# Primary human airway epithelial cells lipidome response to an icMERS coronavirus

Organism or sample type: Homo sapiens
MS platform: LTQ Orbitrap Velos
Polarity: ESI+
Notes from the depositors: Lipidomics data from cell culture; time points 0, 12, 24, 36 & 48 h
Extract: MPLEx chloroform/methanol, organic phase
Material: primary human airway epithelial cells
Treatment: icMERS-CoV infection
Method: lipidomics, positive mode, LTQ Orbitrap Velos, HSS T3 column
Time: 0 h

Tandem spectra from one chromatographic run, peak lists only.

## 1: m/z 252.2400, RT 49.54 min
Major: m/z 180.2226; 138.1465
Moderate: m/z 195.1848; 153.1765; 140.1614
Minor: m/z 235.2109; 210.1926; 155.1687; 113.1290

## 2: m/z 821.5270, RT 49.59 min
Major: m/z 483.2871; 459.2779
Moderate: m/z 803.6703; 485.3219; 457.2477
Minor: m/z 734.6658; 385.3338; 363.3152; 339.2676

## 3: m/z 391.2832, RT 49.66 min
Major: m/z 279.1379; 149.0033
Moderate: m/z 260.9559; 166.9900; 113.0717; 71.1017
Minor: m/z 373.3401; 278.2691; 251.1565

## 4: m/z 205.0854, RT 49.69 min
Major: m/z 149.1229
Moderate: m/z 188.2397; 187.1707; 164.1172; 163.0017; 161.1755; 147.1874; 145.0004; 105.1375
Minor: m/z 177.0473; 148.0320; 121.1137; 107.1376; 104.1012

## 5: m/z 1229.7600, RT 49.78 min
Major: m/z 1212.8971; 1145.0375; 1079.8970; 975.7494; 704.7115
Moderate: m/z 1169.5817; 1067.9108; 1001.9468; 917.8447; 911.9437; 779.2256; 777.5616; 615.6848; 551.4016

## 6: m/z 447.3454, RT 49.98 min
Major: m/z 289.0626; 141.0791
Moderate: m/z 307.1720; 99.0485; 85.1039
Minor: m/z 289.6878; 148.9657

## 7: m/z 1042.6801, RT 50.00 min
Major: m/z 1024.8920
Moderate: m/z 982.4479; 880.6545; 556.7477; 538.7605
Minor: m/z 1025.6796; 1006.3239; 981.5879; 979.5554; 770.8005; 700.7619; 650.0858; 555.7216; 554.8534

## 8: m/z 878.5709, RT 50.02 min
Major: m/z 860.7366; 820.7726; 793.5995; 287.0365
Moderate: m/z 861.7052; 819.7030; 818.7423; 802.9530; 794.4736; 791.5256; 730.7070; 728.9487; 700.8132
Minor: m/z 711.6803

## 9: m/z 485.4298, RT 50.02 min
Major: m/z 466.4962
Moderate: m/z 485.4325; 467.4989; 233.1177; 163.1105; 149.0596
Minor: m/z 452.7538; 424.8630; 386.4560; 373.8546; 315.2177; 198.8775; 136.1287; 113.9116

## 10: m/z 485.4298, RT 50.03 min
Major: m/z 467.5239
Moderate: m/z 468.4299; 427.4352; 425.3219
Minor: m/z 477.1917; 449.5425; 430.4432; 426.4807; 401.2972; 359.3723; 341.3695; 233.1374; 218.1880; 217.2014

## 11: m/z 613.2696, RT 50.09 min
Major: m/z 596.2639; 239.1955
Moderate: m/z 339.9807
Minor: m/z 594.8690

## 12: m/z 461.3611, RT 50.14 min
Major: m/z 321.2401; 307.2025; 303.1361; 289.1364; 155.0977; 141.0959; 99.1036; 85.1126
Moderate: m/z 443.5062; 149.0201; 83.0550
Minor: m/z 403.3824; 401.4366; 167.0198

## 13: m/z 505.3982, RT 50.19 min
Major: m/z 497.0569; 488.5070; 447.5341
Moderate: m/z 469.4860; 463.5069; 459.5229; 449.4735; 446.7993; 434.1330; 431.6807; 417.3718; 283.2691; 281.1205; 241.2534

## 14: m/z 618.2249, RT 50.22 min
Major: m/z 600.7544; 599.7369
Moderate: m/z 609.6238; 601.5483; 583.6965; 581.8034; 560.5907; 559.6085; 558.5102; 557.5624; 536.5402; 529.6354; 342.3067; 280.2108

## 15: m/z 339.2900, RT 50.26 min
Major: m/z 265.2865
Moderate: m/z 321.3748; 149.1331; 135.0914; 109.1489; 95.1183
Minor: m/z 214.2210; 191.2255; 181.1031; 177.2195; 165.2063; 123.0960; 107.1233; 83.0824

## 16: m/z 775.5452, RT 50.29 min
Major: m/z 757.7292; 339.3139
Moderate: m/z 717.7402; 677.7882; 590.6528; 184.0199
Minor: m/z 756.9900; 739.7305; 716.7534; 715.6113; 683.6302; 603.6759; 419.3728; 340.1667

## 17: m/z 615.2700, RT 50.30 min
Major: m/z 598.3344
Moderate: m/z 597.5596; 341.9995; 240.2687; 239.2353
Minor: m/z 606.8148; 599.0928; 596.2135; 415.4888; 359.2638; 341.1296; 340.1182; 258.9421; 241.2780

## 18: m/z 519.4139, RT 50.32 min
Major: m/z 501.5471
Moderate: m/z 503.3030; 500.8814; 483.4256; 477.5092; 463.2623; 461.4062; 459.3938
Minor: m/z 510.9287; 502.5290; 491.5892; 473.5485; 281.0071; 265.3310

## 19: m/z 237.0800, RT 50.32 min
Major: m/z 195.0360; 116.9680
Moderate: m/z 237.0829
Minor: m/z 152.9890; 134.9785

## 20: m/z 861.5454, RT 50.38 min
Major: m/z 844.6830; 843.7534; 776.6931; 741.6998; 730.8672; 676.8398; 601.8010
Moderate: m/z 801.7321; 774.7151; 753.8611; 715.6785; 711.8931; 537.3420; 523.4404

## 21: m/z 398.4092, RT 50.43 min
Major: m/z 380.4026; 299.1716
Moderate: m/z 381.3972; 370.4138; 363.1842
Minor: m/z 382.4249; 368.4139; 356.7573; 354.4305; 340.4055; 339.4092; 324.3029; 225.2639; 199.1464

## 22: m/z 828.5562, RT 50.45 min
Major: m/z 184.0729
Moderate: m/z 490.1871; 476.3132; 472.1751; 336.1861
Minor: m/z 768.4753; 741.4363; 709.4037; 560.4958; 515.2130; 502.3264; 329.9847; 307.9825; 106.9088

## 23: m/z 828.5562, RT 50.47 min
Major: m/z 810.5803; 768.6658; 743.6840; 574.4323
Moderate: m/z 811.6176; 769.8203; 754.6431; 741.6882; 643.5804; 502.4642; 476.4613; 472.2962; 450.4210; 184.0697

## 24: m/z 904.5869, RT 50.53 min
Major: m/z 819.5089
Minor: m/z 481.2316; 463.2180

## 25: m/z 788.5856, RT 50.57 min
Major: m/z 603.6381
Moderate: m/z 730.6207; 602.6663; 184.0663
Minor: m/z 771.6849; 770.6819; 729.7769; 647.7113; 604.5043; 601.6871

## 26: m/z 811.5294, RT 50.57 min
Major: m/z 184.0731; 146.9815
Moderate: m/z 570.4571; 543.4369; 521.4539
Minor: m/z 667.4266; 548.4703; 207.9982; 185.0768; 135.1172; 121.1016; 120.9654; 97.1019; 95.0857

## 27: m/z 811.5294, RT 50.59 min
Major: m/z 726.6859; 626.6188
Moderate: m/z 753.6230; 752.7538
Minor: m/z 794.7477; 793.8458; 754.5127; 751.6101; 727.6768; 713.6450; 625.6080; 184.0888

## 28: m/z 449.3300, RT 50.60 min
Major: m/z 291.2150; 290.1400; 142.1105; 141.1116
Moderate: m/z 413.4868; 407.3599; 391.4431; 361.4045; 309.3260; 308.2602; 289.1422; 99.1221
Minor: m/z 440.3325; 335.3428

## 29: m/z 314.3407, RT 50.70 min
Major: m/z 297.2589
Moderate: m/z 305.7961; 266.7599; 254.2407; 215.2466; 129.1722; 109.0736; 94.9746
Minor: m/z 238.2240; 235.2413; 216.2300; 210.2194; 190.2279; 189.1057

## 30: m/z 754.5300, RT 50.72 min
Major: m/z 695.6003; 694.5940; 184.0406
Moderate: m/z 571.5952; 570.5891
Minor: m/z 696.7285; 693.5834; 569.5102
